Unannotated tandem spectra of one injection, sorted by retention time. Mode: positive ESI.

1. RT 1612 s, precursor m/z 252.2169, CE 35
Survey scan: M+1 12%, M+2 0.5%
LARGE [above 10% of base peak]	207.079

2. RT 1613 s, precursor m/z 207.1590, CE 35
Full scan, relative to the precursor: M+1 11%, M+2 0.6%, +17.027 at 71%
LARGE [above 10% of base peak]	167.042	152.092	151.124	146.141	133.125	89.109
SMALL [below 10%]	190.211	184.890	145.093

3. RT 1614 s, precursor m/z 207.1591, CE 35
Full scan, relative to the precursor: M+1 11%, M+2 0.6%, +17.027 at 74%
LARGE [above 10% of base peak]	151.052	145.076	133.123	89.113

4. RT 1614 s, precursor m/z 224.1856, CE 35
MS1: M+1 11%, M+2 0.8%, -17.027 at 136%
LARGE [above 10% of base peak]	207.081
SMALL [below 10%]	208.118

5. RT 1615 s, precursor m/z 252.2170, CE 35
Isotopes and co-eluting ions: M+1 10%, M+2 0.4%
LARGE [above 10% of base peak]	207.064

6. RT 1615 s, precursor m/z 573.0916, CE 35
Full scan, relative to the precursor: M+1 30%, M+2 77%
LARGE [above 10% of base peak]	555.191	537.219	407.136	406.087	273.076	271.076
SMALL [below 10%]	554.337	536.195	421.177	408.158	405.123	291.063	289.029	272.078

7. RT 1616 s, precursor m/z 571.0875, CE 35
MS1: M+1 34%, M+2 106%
LARGE [above 10% of base peak]	553.116	535.208	419.128	405.088	288.943	271.074
SMALL [below 10%]	554.174	525.162	509.120	406.114

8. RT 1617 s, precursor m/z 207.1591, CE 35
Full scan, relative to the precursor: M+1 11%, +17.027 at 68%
LARGE [above 10% of base peak]	151.089	145.073	133.095

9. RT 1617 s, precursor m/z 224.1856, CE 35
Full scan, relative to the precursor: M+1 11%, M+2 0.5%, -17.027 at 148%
LARGE [above 10% of base peak]	207.076
SMALL [below 10%]	208.051	183.094

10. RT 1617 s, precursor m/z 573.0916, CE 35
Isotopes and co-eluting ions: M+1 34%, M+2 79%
LARGE [above 10% of base peak]	555.137	554.242	537.114	421.173	407.104	406.149	291.054	288.931	273.079	272.085	271.078
SMALL [below 10%]	536.265	408.122	405.137

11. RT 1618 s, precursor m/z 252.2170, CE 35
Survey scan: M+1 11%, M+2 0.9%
LARGE [above 10% of base peak]	207.156
SMALL [below 10%]	234.104

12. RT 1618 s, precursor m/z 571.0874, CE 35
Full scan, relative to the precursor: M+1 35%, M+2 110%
LARGE [above 10% of base peak]	553.093	535.096	419.137	405.067	289.083	270.998
SMALL [below 10%]	554.240	525.164	509.209	406.119	287.101

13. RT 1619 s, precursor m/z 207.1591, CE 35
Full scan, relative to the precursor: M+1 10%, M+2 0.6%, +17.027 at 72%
LARGE [above 10% of base peak]	151.110	145.134	133.080	89.116

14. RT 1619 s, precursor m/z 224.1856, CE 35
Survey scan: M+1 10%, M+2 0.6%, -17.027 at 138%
LARGE [above 10% of base peak]	208.139	207.057
SMALL [below 10%]	183.018

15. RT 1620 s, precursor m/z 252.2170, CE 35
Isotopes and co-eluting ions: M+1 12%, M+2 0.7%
LARGE [above 10% of base peak]	207.039
SMALL [below 10%]	234.017	210.978

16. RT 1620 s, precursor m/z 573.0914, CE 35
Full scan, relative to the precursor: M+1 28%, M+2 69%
LARGE [above 10% of base peak]	555.165	537.113	421.156	407.134	406.238	273.138	272.107	271.052
SMALL [below 10%]	554.263	536.287	527.237	419.010	291.135	288.890

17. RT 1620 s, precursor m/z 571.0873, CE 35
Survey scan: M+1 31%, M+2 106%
LARGE [above 10% of base peak]	553.097	535.105	419.054	405.133	288.977	271.134
SMALL [below 10%]	554.144	536.174	529.092	525.078	511.150	509.159	406.255	287.127

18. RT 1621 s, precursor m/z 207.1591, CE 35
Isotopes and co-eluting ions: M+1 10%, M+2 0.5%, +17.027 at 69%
LARGE [above 10% of base peak]	151.051	145.078	133.096

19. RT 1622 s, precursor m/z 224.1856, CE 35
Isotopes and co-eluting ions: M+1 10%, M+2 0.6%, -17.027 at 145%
LARGE [above 10% of base peak]	208.086	207.088	183.061

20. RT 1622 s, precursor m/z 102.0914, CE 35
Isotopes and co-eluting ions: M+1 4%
LARGE [above 10% of base peak]	98.996	85.077	83.964
SMALL [below 10%]	71.985

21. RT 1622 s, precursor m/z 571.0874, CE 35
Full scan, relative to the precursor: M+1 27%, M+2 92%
LARGE [above 10% of base peak]	553.177	535.169	419.095	405.114	289.006	271.048
SMALL [below 10%]	554.306	529.253	525.130	511.018	509.070	406.151	393.160	287.178

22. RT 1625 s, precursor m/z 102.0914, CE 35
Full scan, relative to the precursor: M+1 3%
LARGE [above 10% of base peak]	90.403	81.648	60.134

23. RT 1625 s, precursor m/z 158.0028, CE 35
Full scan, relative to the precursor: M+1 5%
LARGE [above 10% of base peak]	117.030	107.030

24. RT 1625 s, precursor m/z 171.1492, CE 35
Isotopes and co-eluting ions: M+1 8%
LARGE [above 10% of base peak]	153.144	135.120	130.144	72.099
SMALL [below 10%]	143.090	125.066	113.147	109.096	101.108

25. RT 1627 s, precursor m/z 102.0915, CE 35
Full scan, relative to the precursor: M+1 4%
LARGE [above 10% of base peak]	97.946	84.061	60.889	56.076

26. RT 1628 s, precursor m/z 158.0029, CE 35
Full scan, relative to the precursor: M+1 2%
LARGE [above 10% of base peak]	117.022	107.050

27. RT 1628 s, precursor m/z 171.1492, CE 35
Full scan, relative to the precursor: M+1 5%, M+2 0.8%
LARGE [above 10% of base peak]	89.124
SMALL [below 10%]	153.188	130.102

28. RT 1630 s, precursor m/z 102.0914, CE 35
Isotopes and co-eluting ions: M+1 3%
LARGE [above 10% of base peak]	90.438	81.573	60.114
SMALL [below 10%]	74.207

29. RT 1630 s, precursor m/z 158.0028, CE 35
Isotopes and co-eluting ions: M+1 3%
LARGE [above 10% of base peak]	117.056	107.023

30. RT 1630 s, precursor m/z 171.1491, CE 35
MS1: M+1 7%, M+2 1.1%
LARGE [above 10% of base peak]	156.106	153.137	143.146	130.073	128.953	127.084	124.948	111.130	57.080
SMALL [below 10%]	144.147	141.046	83.016

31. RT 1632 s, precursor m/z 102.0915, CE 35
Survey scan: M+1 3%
LARGE [above 10% of base peak]	90.580	81.556	60.111
SMALL [below 10%]	89.979	74.112

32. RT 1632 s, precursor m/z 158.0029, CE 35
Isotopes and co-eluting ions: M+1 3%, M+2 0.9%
LARGE [above 10% of base peak]	116.997	107.009

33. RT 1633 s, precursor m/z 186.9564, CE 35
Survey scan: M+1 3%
LARGE [above 10% of base peak]	146.038	142.989	124.990	115.084	97.062
SMALL [below 10%]	168.994	163.998	129.093

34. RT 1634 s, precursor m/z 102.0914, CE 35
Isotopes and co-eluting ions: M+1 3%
LARGE [above 10% of base peak]	90.450	81.546	60.203
SMALL [below 10%]	74.108

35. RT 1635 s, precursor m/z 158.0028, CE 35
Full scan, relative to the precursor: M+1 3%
LARGE [above 10% of base peak]	117.014	107.022

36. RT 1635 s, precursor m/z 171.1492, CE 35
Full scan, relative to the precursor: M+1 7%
LARGE [above 10% of base peak]	89.124	72.092
SMALL [below 10%]	153.194	130.016

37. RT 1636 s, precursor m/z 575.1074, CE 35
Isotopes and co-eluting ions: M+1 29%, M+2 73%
LARGE [above 10% of base peak]	557.117	449.214	439.166	438.358	437.104	423.319	409.120	397.154
SMALL [below 10%]	533.258	515.164	421.181	408.264	275.114	273.143

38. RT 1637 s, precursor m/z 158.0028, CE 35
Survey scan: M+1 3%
LARGE [above 10% of base peak]	117.009	107.020

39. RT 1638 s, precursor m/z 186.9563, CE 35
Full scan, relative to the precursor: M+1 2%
LARGE [above 10% of base peak]	146.007	143.031	125.063	115.004	97.053
SMALL [below 10%]	163.976	129.085

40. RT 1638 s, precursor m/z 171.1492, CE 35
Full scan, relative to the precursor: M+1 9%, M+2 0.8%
LARGE [above 10% of base peak]	153.171	150.131	130.105	125.150	108.843
SMALL [below 10%]	153.896	147.814	129.134	127.072	126.130	115.027	113.054	101.044	93.113

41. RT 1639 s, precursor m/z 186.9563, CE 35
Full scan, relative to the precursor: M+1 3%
LARGE [above 10% of base peak]	145.900	142.944	124.980	115.041	96.993
SMALL [below 10%]	169.193	163.924	146.938	128.968

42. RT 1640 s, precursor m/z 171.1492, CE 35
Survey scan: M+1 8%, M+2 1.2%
LARGE [above 10% of base peak]	89.109	72.099
SMALL [below 10%]	153.136	129.980

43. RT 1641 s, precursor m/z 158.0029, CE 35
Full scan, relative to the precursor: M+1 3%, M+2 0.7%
LARGE [above 10% of base peak]	117.018	107.027

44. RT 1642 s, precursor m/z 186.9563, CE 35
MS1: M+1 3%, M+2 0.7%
LARGE [above 10% of base peak]	145.967	143.003	125.006	114.958	97.072
SMALL [below 10%]	169.201	163.961	128.963

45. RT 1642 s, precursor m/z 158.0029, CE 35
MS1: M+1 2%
LARGE [above 10% of base peak]	117.032	107.014

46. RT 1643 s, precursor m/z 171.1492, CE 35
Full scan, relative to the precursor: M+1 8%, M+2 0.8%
LARGE [above 10% of base peak]	89.122	72.089
SMALL [below 10%]	153.060	129.983

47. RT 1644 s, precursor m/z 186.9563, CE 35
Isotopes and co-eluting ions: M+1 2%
LARGE [above 10% of base peak]	145.942	143.091	125.002	114.983	97.038
SMALL [below 10%]	169.123	163.935	146.944	129.053	88.117

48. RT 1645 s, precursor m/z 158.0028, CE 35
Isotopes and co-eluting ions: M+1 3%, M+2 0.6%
LARGE [above 10% of base peak]	117.005	107.038

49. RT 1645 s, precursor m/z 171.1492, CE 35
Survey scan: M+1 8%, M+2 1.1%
LARGE [above 10% of base peak]	89.101	72.100
SMALL [below 10%]	129.994

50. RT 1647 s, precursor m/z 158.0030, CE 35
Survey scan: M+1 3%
LARGE [above 10% of base peak]	117.024	107.023

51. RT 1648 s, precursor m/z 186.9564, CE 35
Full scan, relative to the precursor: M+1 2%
LARGE [above 10% of base peak]	145.936	143.078	125.057	115.098	97.107
SMALL [below 10%]	163.899	129.038

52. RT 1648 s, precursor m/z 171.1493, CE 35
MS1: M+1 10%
LARGE [above 10% of base peak]	156.160	153.076	143.135	130.021	129.084	127.156	101.055	73.107
SMALL [below 10%]	154.187	150.032	148.032	142.170	113.060

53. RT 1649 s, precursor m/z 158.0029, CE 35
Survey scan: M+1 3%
LARGE [above 10% of base peak]	117.004	107.085	97.042
SMALL [below 10%]	128.962	117.961	114.981

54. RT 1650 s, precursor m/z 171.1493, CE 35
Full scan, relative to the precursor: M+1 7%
LARGE [above 10% of base peak]	89.126	72.098
SMALL [below 10%]	130.103

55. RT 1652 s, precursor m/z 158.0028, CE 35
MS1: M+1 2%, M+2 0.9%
LARGE [above 10% of base peak]	117.009	107.034

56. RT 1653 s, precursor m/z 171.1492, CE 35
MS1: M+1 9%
LARGE [above 10% of base peak]	89.116
SMALL [below 10%]	153.163

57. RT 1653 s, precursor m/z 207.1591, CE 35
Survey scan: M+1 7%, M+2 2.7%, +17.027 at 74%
LARGE [above 10% of base peak]	151.177	145.092	133.161
SMALL [below 10%]	191.096	189.140

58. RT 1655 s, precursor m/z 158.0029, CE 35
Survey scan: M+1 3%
LARGE [above 10% of base peak]	117.027	107.006

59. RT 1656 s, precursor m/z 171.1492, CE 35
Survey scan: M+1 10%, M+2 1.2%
LARGE [above 10% of base peak]	143.056	130.148	72.103
SMALL [below 10%]	162.090	135.131	129.090	125.116	111.126

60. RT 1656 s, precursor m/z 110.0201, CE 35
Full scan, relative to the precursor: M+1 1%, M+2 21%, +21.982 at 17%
LARGE [above 10% of base peak]	98.372	89.630

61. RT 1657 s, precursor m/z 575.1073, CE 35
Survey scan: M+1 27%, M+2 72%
LARGE [above 10% of base peak]	439.092	438.120	437.093
SMALL [below 10%]	440.078	407.156

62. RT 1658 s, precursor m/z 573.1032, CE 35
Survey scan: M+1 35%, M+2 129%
LARGE [above 10% of base peak]	437.076
SMALL [below 10%]	531.140	407.167

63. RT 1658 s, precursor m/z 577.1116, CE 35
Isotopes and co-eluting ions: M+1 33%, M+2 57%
LARGE [above 10% of base peak]	441.177	440.101	439.118	438.313	437.106
SMALL [below 10%]	535.194	411.151

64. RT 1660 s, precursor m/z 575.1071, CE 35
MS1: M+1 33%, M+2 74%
LARGE [above 10% of base peak]	439.133	438.219	437.076
SMALL [below 10%]	533.131	409.136

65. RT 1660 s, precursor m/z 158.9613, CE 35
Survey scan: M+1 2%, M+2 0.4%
LARGE [above 10% of base peak]	114.982	97.003
SMALL [below 10%]	128.972	117.986	117.015

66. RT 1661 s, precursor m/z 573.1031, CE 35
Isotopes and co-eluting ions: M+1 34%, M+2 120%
LARGE [above 10% of base peak]	437.078

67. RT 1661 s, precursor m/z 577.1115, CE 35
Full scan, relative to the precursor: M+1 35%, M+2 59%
LARGE [above 10% of base peak]	441.127	440.057	439.125	438.324	437.049
SMALL [below 10%]	535.146	411.266

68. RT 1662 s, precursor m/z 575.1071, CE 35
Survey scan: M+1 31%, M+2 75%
LARGE [above 10% of base peak]	439.094	438.109	437.130
SMALL [below 10%]	440.142

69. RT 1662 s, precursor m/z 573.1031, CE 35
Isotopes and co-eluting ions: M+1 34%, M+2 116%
LARGE [above 10% of base peak]	437.102
SMALL [below 10%]	531.112

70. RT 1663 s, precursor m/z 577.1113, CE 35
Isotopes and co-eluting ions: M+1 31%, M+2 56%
LARGE [above 10% of base peak]	441.118	440.204	439.065	438.242	437.142
SMALL [below 10%]	535.000	411.141

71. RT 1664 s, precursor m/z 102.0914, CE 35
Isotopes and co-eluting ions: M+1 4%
LARGE [above 10% of base peak]	90.397	81.638	60.140
SMALL [below 10%]	74.129

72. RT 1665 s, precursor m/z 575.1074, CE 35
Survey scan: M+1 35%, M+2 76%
LARGE [above 10% of base peak]	439.086	438.072	437.132
SMALL [below 10%]	440.105

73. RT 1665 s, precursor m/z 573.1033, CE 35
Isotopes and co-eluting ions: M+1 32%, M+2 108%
LARGE [above 10% of base peak]	437.118
SMALL [below 10%]	531.107	407.152

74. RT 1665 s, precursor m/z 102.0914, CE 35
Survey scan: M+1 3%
LARGE [above 10% of base peak]	90.366	81.649	60.198

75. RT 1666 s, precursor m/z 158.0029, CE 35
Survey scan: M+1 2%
LARGE [above 10% of base peak]	117.045	107.013

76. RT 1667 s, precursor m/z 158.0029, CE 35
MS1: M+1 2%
LARGE [above 10% of base peak]	117.064	107.027	97.021
SMALL [below 10%]	139.137	128.983	118.065	114.983

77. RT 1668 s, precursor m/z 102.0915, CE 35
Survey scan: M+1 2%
LARGE [above 10% of base peak]	90.408	81.590	60.136

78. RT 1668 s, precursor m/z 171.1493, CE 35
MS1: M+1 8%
LARGE [above 10% of base peak]	89.122
SMALL [below 10%]	153.160	130.111

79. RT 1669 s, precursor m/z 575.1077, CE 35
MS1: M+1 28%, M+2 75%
LARGE [above 10% of base peak]	439.099	438.366	437.109
SMALL [below 10%]	557.184	533.133	423.210	409.101

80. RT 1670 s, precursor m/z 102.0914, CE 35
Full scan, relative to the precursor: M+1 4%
LARGE [above 10% of base peak]	90.342	81.596	60.141

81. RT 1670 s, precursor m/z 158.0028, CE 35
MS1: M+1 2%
LARGE [above 10% of base peak]	117.010	107.044

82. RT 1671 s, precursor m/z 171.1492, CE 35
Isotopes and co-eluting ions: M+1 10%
LARGE [above 10% of base peak]	153.184	143.173	140.842	130.071	126.969	111.122	109.138	101.133
SMALL [below 10%]	162.087	150.183	148.811	95.087

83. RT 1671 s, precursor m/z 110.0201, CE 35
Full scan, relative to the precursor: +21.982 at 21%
LARGE [above 10% of base peak]	106.855	105.117	69.076	66.061

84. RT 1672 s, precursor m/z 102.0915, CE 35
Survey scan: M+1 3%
LARGE [above 10% of base peak]	99.061	91.090	73.046
SMALL [below 10%]	72.060

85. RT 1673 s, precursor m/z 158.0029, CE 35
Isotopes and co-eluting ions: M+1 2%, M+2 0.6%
LARGE [above 10% of base peak]	117.033	107.025

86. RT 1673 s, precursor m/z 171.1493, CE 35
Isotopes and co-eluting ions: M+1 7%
LARGE [above 10% of base peak]	89.113	72.095
SMALL [below 10%]	153.100	130.106

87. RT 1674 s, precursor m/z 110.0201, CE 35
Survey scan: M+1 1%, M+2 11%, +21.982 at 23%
LARGE [above 10% of base peak]	98.443	89.595

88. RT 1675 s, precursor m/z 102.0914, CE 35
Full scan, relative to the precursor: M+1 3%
LARGE [above 10% of base peak]	91.080	85.102
SMALL [below 10%]	96.132	54.922

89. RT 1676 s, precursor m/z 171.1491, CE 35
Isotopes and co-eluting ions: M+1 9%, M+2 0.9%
LARGE [above 10% of base peak]	89.125	72.090
SMALL [below 10%]	153.194	130.138

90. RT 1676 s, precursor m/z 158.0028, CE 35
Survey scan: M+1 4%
LARGE [above 10% of base peak]	117.019	107.092

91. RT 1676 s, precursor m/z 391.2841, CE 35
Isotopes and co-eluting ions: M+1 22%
LARGE [above 10% of base peak]	279.030	167.117	149.111
SMALL [below 10%]	373.248	260.103

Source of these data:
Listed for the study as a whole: Physcomitrium patens, blank sample
Instrument: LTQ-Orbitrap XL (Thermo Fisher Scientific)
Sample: organism: Physcomitrium patens; strain: Gransden; tissue: gametophore
Project: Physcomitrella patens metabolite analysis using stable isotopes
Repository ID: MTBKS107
